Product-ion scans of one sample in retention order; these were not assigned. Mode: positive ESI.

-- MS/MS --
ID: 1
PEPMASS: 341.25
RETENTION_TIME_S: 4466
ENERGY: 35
mass	I(rel)
323.2786	100
247.0175	4
294.8032	3
149.0327	3

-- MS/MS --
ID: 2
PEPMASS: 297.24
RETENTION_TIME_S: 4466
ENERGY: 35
mass	I(rel)
279.1866	100
239.2274	10
261.2724	7
223.2481	4
219.0631	4
139.0415	4
251.0916	4
243.2045	4
181.0670	3
253.3066	3
221.1880	3
185.1035	3
197.1074	2
217.2264	2
157.0161	2

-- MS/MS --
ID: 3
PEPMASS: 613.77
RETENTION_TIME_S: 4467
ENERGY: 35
mass	I(rel)
369.3793	100
595.2328	82
503.2733	60
429.4536	44
454.2290	36
404.2249	33
509.6907	15

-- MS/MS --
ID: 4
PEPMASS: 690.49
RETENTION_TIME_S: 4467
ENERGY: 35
mass	I(rel)
313.1916	100
672.0639	67
615.9924	63
617.1750	58
630.7842	55
471.3122	44
490.5585	42
382.7233	29
511.4589	27
521.4605	24
319.9804	23
500.0071	17
537.9836	13
643.8949	12
257.0816	9
673.1761	8

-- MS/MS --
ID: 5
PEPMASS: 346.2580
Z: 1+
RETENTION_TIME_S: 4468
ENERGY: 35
mass	I(rel)
293.2947	100
328.1714	95
329.0949	78
223.0796	57
275.1672	52
297.1541	31
221.2448	25
197.1498	24
315.2064	22
241.1942	21
165.1695	15
211.1661	14
213.1433	10
113.0111	10
329.6950	9
261.2630	9
175.1230	9
225.0289	9
278.7625	6
265.0572	6
185.1145	6
239.3004	6
183.2082	5
208.8906	5
135.1446	5
155.0052	4
283.0676	4
318.1013	3

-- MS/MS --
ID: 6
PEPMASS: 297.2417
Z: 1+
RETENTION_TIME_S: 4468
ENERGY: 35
mass	I(rel)
279.2016	100
197.2544	5
239.2271	5
251.1273	4
213.2565	4
189.0197	3
215.1458	3
219.1281	2

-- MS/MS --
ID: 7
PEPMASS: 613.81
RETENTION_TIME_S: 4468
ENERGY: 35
mass	I(rel)
595.4207	100
555.5941	31
560.3664	31
367.3359	25
596.3795	18
553.2779	16
328.0807	15
554.5923	13
473.6557	13
293.2484	13
569.5233	13
523.3145	12
305.1578	10
294.2589	9
358.2938	9
540.2083	8
458.2130	8
525.6547	8
567.3387	7
573.1015	6
366.1112	5
489.4961	5
465.1564	4
323.3578	3

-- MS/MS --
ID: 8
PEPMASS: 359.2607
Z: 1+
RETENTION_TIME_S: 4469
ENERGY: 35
mass	I(rel)
342.1683	100
343.0748	48
324.9438	21
289.2778	18
329.0770	14
275.3460	14
311.2069	13
209.0490	12
223.2028	12
235.2729	10
293.3327	10
241.1930	9
330.0868	9
213.9424	8
211.2482	8
252.2343	7
150.9706	7
306.8754	7
180.9438	7
179.1768	6
266.3234	6
196.9453	6
249.1893	6
267.2419	6
207.1058	5
201.2280	5
175.2032	4
195.9304	4

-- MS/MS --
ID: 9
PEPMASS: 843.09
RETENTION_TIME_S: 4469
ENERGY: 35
mass	I(rel)
834.9556	100
463.0789	90
803.8459	54
797.4291	53
297.2137	52
729.5690	47
824.5317	46
626.7685	39
609.1091	37
805.8785	35
743.9302	33
771.1486	32
435.1548	32
752.7960	28
786.5881	28
421.2728	27
644.8933	20
732.4125	18
323.8746	14
736.5446	14

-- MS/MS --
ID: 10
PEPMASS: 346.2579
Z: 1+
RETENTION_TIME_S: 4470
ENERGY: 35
mass	I(rel)
328.2223	100
293.2791	95
275.3311	79
329.2614	77
279.1309	48
297.0693	46
311.0482	46
175.0522	37
241.1705	28
235.1107	27
239.0034	26
310.2518	25
195.0028	24
132.9712	17
319.3422	17
255.1685	17
237.2667	15
268.8666	15
272.2466	14
226.0525	12
197.1780	11
198.0303	10
120.9375	10
231.7373	8
284.3329	8
142.9807	8
109.9999	8
213.9313	8

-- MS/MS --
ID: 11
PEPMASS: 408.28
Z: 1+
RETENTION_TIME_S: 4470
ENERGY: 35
mass	I(rel)
391.3118	100
337.2546	69
367.1557	63
323.3445	48
318.2766	45
271.0763	31
362.9946	26
362.2401	26
243.1311	22
365.3093	21
373.1286	21
344.7625	19
354.6643	17
304.9202	16
327.0273	16
341.2475	14
256.8703	14
355.3490	14
389.3143	12
265.1530	10
273.2999	10
164.8978	10
261.2739	10
399.8281	9
133.0448	9
238.0231	9
378.3727	8
269.2497	7

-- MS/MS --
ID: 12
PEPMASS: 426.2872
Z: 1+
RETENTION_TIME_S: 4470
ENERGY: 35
mass	I(rel)
408.2383	100
281.2674	25
381.7222	24
409.2566	20
363.1601	18
332.2808	17
367.3290	14
377.3986	13
382.4698	7
133.1743	7
391.1334	6
385.2308	6
255.1004	5
303.2870	5
365.1941	4
411.7465	4
284.2477	4
380.7740	4
167.9719	4
394.7885	3
237.1856	3
291.6890	3

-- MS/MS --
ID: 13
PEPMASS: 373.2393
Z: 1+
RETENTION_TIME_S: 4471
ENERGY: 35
mass	I(rel)
355.2557	100
327.2974	25
356.2617	12
295.3178	11
291.2649	11
269.1373	10
149.1238	9
310.1338	9
281.1256	7
243.2538	7
337.2829	7
342.3389	6
305.3380	6
159.2015	5
229.2366	5
304.3106	5
161.0011	4
169.0444	4
270.9936	4
244.7488	4
120.1089	3
189.1629	3
225.0608	3
335.3210	3
213.0284	2
278.8665	2

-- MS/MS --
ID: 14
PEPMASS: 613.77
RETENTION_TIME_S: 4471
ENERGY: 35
mass	I(rel)
596.3703	100
595.4752	99
517.4452	89
389.4418	79
401.1086	58
415.0361	40
483.1521	35
597.2127	24

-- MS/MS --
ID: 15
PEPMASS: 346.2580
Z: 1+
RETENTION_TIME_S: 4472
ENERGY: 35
mass	I(rel)
328.2794	100
293.1386	99
310.2982	92
275.1797	82
329.2274	60
249.1462	45
234.9944	43
241.1132	27
256.9639	26
296.9479	26
315.0305	24
193.2323	23
183.1879	20
238.8794	20
279.1065	17
247.1430	17
151.0052	14
210.9230	12
311.3560	9
199.1614	9
221.1096	8
131.1671	6
197.1510	6
109.0293	3
233.1586	3

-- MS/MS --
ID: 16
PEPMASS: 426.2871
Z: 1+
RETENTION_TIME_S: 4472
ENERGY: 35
mass	I(rel)
408.2527	100
409.2822	64
283.0377	31
202.9975	23
341.1289	14
295.1450	13
381.4060	12
330.1292	7
177.1493	7
355.4174	4

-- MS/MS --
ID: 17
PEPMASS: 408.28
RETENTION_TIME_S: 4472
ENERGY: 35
mass	I(rel)
354.9520	100
391.4025	78
390.7671	78
253.0812	60
389.8249	58
287.0805	52
241.2549	35
275.2568	21
171.0830	20
369.8884	19
125.0966	17
359.3946	15
348.2483	14
257.0612	11
265.1907	10
345.3168	8

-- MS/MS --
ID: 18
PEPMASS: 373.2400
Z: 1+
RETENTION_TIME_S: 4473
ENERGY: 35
mass	I(rel)
355.3228	100
279.1883	17
289.9872	13
342.3833	12
265.1021	9
336.7972	8
350.4190	7
130.8689	7
212.8982	7
281.2415	7
299.3047	6
145.1270	5
292.9692	5
295.2165	5
356.3484	4
215.1559	4
253.3144	4
129.1185	4
274.2859	3
338.7825	3
267.3274	3
256.2697	3
311.3849	3
245.1404	2
319.2981	2
207.0246	2

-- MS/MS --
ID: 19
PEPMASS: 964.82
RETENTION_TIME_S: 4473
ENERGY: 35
mass	I(rel)
919.8209	100
433.4467	55
945.2687	54
893.4246	46
934.7620	32
654.8203	22
754.6950	17
549.0211	14

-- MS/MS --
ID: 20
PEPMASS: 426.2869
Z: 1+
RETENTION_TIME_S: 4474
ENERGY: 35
mass	I(rel)
363.2658	100
408.2621	86
385.1109	60
407.1973	58
357.2468	53
179.0667	39
281.2019	34
175.2127	31
225.1940	30
322.0359	29
191.1759	25
359.3950	25
381.1617	21
350.7224	21
409.3760	19
343.2456	17
133.1224	17
171.1495	12
229.1473	11
381.9141	11
373.1609	11
197.0289	10
162.9623	10
195.2352	10
380.1776	8
314.3183	7
368.3721	7
298.2329	6

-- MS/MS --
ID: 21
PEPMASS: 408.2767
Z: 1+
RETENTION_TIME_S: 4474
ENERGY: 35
mass	I(rel)
337.3705	100
391.1787	78
323.0333	62
390.2624	46
373.0987	43
359.1656	42
355.2984	39
265.1474	34
261.1718	17
358.2556	16
243.2002	16
226.1136	14
342.0659	14
201.1555	13
277.2955	13
332.2307	12
163.0865	10
257.2873	10
341.3158	9
248.9514	9
345.1304	9
394.8937	8
366.6811	5

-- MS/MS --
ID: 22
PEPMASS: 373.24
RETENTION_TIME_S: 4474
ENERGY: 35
mass	I(rel)
355.2587	100
279.1797	28
337.1877	15
281.1793	11
324.1426	10
327.3762	9
356.3153	9
299.1425	7
171.1387	6
273.0602	6
363.9171	5
271.2094	5
293.2602	5
272.2542	4
317.1805	4
165.1266	3
158.9061	3
210.9440	3
185.1768	3
187.1504	3
306.0990	2

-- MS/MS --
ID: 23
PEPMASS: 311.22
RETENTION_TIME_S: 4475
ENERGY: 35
mass	I(rel)
293.1814	100
237.1129	15
275.3244	14
255.1473	9
209.1661	3
283.1384	3
257.1895	2
130.9550	2

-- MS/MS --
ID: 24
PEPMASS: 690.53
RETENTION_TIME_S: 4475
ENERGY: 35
mass	I(rel)
600.0599	100
554.5943	97
396.6678	69
673.3167	66
672.4986	54
350.7080	31
618.3624	19

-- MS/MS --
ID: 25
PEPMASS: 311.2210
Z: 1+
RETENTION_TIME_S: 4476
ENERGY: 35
mass	I(rel)
293.1222	100
255.1458	16
237.1347	12
275.2373	10
253.0424	4
265.0667	2

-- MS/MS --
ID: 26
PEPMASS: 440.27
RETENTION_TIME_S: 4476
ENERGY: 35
mass	I(rel)
422.3766	100
412.3235	33
379.0816	30
386.9599	28
397.1748	23
214.1513	19
223.2812	19
394.3542	13
359.3179	13
361.3227	9
398.9925	7
418.8243	7
357.4194	6
183.0862	6
153.1064	5

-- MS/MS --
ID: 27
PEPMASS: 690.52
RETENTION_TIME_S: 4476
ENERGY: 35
mass	I(rel)
631.3620	100
561.9145	67
516.0509	47
339.0012	38
672.2256	38
444.3794	19
654.8525	18
440.4252	17

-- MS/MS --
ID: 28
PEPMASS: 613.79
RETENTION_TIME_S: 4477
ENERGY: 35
mass	I(rel)
513.4142	100
595.7714	99
578.3936	86
394.1749	85
596.3864	80
577.6067	28
581.7562	26
338.9080	22
598.0610	20
194.0749	18
559.5089	16

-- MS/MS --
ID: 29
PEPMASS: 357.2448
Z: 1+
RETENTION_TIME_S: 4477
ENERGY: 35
mass	I(rel)
339.3170	100
321.1210	11
245.2700	7
315.2345	6
316.1321	5
293.2991	5
146.9957	4
326.3378	2
311.2093	2

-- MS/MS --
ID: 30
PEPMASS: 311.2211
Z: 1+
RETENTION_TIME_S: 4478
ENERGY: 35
mass	I(rel)
293.1381	100
254.9924	14
237.0187	10
275.1938	4
199.2294	4
294.0692	3
211.1547	2

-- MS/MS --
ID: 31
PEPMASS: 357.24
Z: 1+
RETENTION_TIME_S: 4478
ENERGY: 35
mass	I(rel)
339.3051	100
315.8354	6
307.7042	4
140.9823	4
321.1436	3
174.9107	2

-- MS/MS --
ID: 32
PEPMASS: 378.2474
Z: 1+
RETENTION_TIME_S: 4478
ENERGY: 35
mass	I(rel)
144.9447	100
342.9987	96
161.1351	80
236.1803	70
289.2117	67
329.1883	54
359.9346	52
178.2248	52
169.1900	48
141.0008	45
194.8572	39
224.9738	38
334.2306	28
148.9637	25
210.8973	24
306.1205	20
235.2159	20
342.2831	17
203.0819	17

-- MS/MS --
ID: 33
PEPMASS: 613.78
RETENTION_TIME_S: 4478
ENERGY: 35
mass	I(rel)
567.2116	100
409.4824	82
595.4495	76
514.8423	49
490.4226	46
597.6843	41
483.4628	41
365.3383	37
499.5217	35
484.8011	34
434.0939	33
527.4143	28
482.5338	27
584.8277	21
553.3039	20
555.9861	19
240.9371	17
470.9914	17
525.9849	17
596.4549	17
560.7098	16
443.1825	13
570.4427	13
577.5665	13
357.1031	13
411.4784	12
548.1578	11
447.6652	11

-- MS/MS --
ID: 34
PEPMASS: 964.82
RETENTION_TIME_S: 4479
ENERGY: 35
mass	I(rel)
863.4293	100
906.3840	92
901.6746	74
798.4366	70
943.9697	39
711.7544	22
899.0755	19
866.8795	12

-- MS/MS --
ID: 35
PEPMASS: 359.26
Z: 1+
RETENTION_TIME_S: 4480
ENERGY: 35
mass	I(rel)
341.3236	100
265.1947	7
323.2307	7
342.3179	4
313.8912	4
273.3028	3
350.9029	2
144.9360	2

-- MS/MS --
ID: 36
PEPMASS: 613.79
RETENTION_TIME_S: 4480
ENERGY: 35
mass	I(rel)
595.4016	100
409.0403	27
376.2292	26
545.2536	21
599.5483	17
189.1677	16
352.9526	12
537.2343	12
279.3219	12
527.4797	9
555.7964	8
524.9435	6
345.2403	6
435.3984	3

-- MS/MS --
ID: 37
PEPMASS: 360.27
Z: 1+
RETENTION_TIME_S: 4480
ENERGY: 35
mass	I(rel)
342.2816	100
275.2182	32
343.1662	23
223.2640	19
311.0481	15
324.2825	14
211.0957	13
324.9177	11
161.1181	10
328.9238	10
252.2390	10
168.8978	9
204.9618	9
225.0097	8
219.0394	7
134.9305	6
175.1770	6
193.1071	6
307.2667	5
172.9278	5
207.0117	5
289.2413	5
221.1221	4
198.2397	4
300.1513	4
248.2839	4
297.0732	4
265.1866	4

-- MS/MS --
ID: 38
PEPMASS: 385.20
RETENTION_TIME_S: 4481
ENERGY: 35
mass	I(rel)
297.1394	100
325.2092	92
191.2248	71
368.1602	36
357.3800	34
200.9501	21
348.7210	19
299.2356	16
280.9675	11

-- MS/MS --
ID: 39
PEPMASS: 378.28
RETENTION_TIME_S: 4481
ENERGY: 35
mass	I(rel)
360.2377	100
361.1946	46
168.9422	19
342.7426	14
289.1718	14
346.7970	14
269.0400	14
301.3210	14
192.9535	12
369.7694	12
328.9203	11
361.8438	10
158.9534	10
216.8571	9
311.6936	9
126.9586	9
198.1653	8
184.8640	8
278.1595	8
290.3168	8
332.0192	7
336.9510	6
182.9908	6
239.1330	6
149.0757	6
315.1340	6
263.1117	6
208.9724	5

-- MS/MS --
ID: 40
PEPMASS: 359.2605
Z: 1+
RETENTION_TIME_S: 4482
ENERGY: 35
mass	I(rel)
341.2678	100
251.2148	34
323.2649	9
342.3611	5
233.2643	4
296.1110	4
315.3859	3
185.1365	3
317.6815	3
213.2624	3
283.1968	3

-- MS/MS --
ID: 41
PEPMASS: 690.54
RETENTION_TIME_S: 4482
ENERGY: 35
mass	I(rel)
672.8685	100
672.0730	95
593.3325	90
636.1429	86
619.1998	83
568.3546	75
652.4604	60
311.3279	54
358.3275	52
597.3378	52
457.5005	47
648.0759	43
660.0892	39
582.9587	37
609.1676	36
402.1603	34
673.8643	29
618.2778	28
645.0925	27
238.9444	27
654.0649	23
670.4401	21
627.1910	19
468.1216	19
655.4056	19
557.1391	16
447.1992	16
344.3572	14

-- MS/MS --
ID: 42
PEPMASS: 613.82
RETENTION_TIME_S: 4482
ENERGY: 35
mass	I(rel)
595.3018	100
480.4181	77
596.4989	44
577.3765	44
567.2410	41
484.7917	39
518.5180	23
430.2308	23
564.3609	22
548.5918	21
453.0895	20
533.5547	16
301.0464	14
535.0034	14
493.0706	8
488.3710	8
220.2192	8

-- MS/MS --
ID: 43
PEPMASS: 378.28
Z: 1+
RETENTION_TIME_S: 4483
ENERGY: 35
mass	I(rel)
360.2527	100
361.2284	91
342.9657	53
288.7724	35
213.1908	26
141.0143	24
257.0831	23
177.0589	20
329.2854	17
337.1605	16
201.0751	14
233.2677	14
239.1922	13
291.1750	13
183.0506	13
121.0121	12
277.2275	12
290.0378	12
165.0297	12
142.0181	12
155.1944	11
139.0670	9
193.2400	9
351.0901	8
202.9451	8
336.2298	8
234.2194	7
152.9412	6

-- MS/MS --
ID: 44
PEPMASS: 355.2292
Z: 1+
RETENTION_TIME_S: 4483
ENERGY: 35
mass	I(rel)
337.2278	100
313.8549	32
319.2875	7
243.0898	6
326.2227	6
267.2324	4
211.2006	4
214.9950	3
176.9153	2
309.1793	2
207.0126	2

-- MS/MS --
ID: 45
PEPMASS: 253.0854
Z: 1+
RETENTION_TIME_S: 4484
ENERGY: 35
mass	I(rel)
150.9999	100
238.0892	24
235.1927	20
225.1319	17
129.0253	9
166.8360	7
182.9708	6
185.0797	6
226.1315	6
168.9185	5
145.0429	4
103.0956	4
108.9642	3
177.0735	3
217.1523	3
127.1277	2

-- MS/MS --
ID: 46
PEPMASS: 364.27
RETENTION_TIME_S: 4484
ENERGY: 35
mass	I(rel)
346.1229	100
347.2109	96
305.1220	69
135.1052	13
149.0257	13
203.0570	10
277.3434	10
181.0410	10
335.9883	10
183.1127	9
295.3513	9
136.9963	9
184.9976	9
334.1076	8
261.0856	8
276.3235	7
133.1735	6
244.9715	5
318.9791	4
240.2078	4
163.0947	4
123.0708	4
205.9580	4
177.0461	4
213.0260	4
171.1578	4
164.9315	3
152.9066	3

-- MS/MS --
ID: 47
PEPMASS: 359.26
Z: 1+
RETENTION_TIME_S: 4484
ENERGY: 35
mass	I(rel)
341.3372	100
251.3093	17
265.3200	10
323.1744	5
310.0058	5
269.2147	2

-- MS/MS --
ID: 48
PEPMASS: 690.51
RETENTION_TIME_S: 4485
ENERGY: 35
mass	I(rel)
571.6402	100
672.7178	72
268.1072	69
641.5171	57
529.8170	57
632.4780	50
341.2142	40
636.4815	40
628.6348	39
654.5820	36
603.6431	33
367.2930	33
568.9155	31
673.4343	31
606.9291	25
364.9348	24
525.3912	21
449.4289	12

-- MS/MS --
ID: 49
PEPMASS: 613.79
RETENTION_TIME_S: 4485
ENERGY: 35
mass	I(rel)
595.3004	100
336.2690	94
353.3242	45
258.8851	36
381.3171	33
596.2946	32
533.5552	26
551.5591	17
582.1706	16
524.1515	16
415.1049	13

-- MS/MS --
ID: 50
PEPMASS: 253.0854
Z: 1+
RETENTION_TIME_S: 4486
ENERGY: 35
mass	I(rel)
150.9900	100
235.0984	44
225.1695	25
238.1643	19
151.9573	15
217.2344	10
239.0465	9
197.2179	7
169.1298	6
119.0869	5
226.1154	5
108.9009	5
207.1110	5
129.1422	4
210.7993	4
186.2384	3
174.7989	3
102.8626	2
159.1417	2
184.8857	2
181.8689	2
165.0120	2

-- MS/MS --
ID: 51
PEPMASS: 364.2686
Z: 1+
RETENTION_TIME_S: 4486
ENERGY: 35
mass	I(rel)
305.1675	100
346.3889	52
147.1489	45
328.9227	44
276.2439	32
347.2070	28
112.8718	19
224.1085	19
193.0385	19
109.0518	16
315.2663	15
295.1812	13
141.0548	12
181.1117	9
251.2499	7
176.9655	6
149.1081	6
235.0421	6
204.9562	5
107.1005	4
297.1279	3

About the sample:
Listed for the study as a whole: food metagenome, blank sample
Mass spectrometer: LTQ-FT (Thermo Fisher Scientific)
Sample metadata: organism: food metagenome; food: Yogurt
Title: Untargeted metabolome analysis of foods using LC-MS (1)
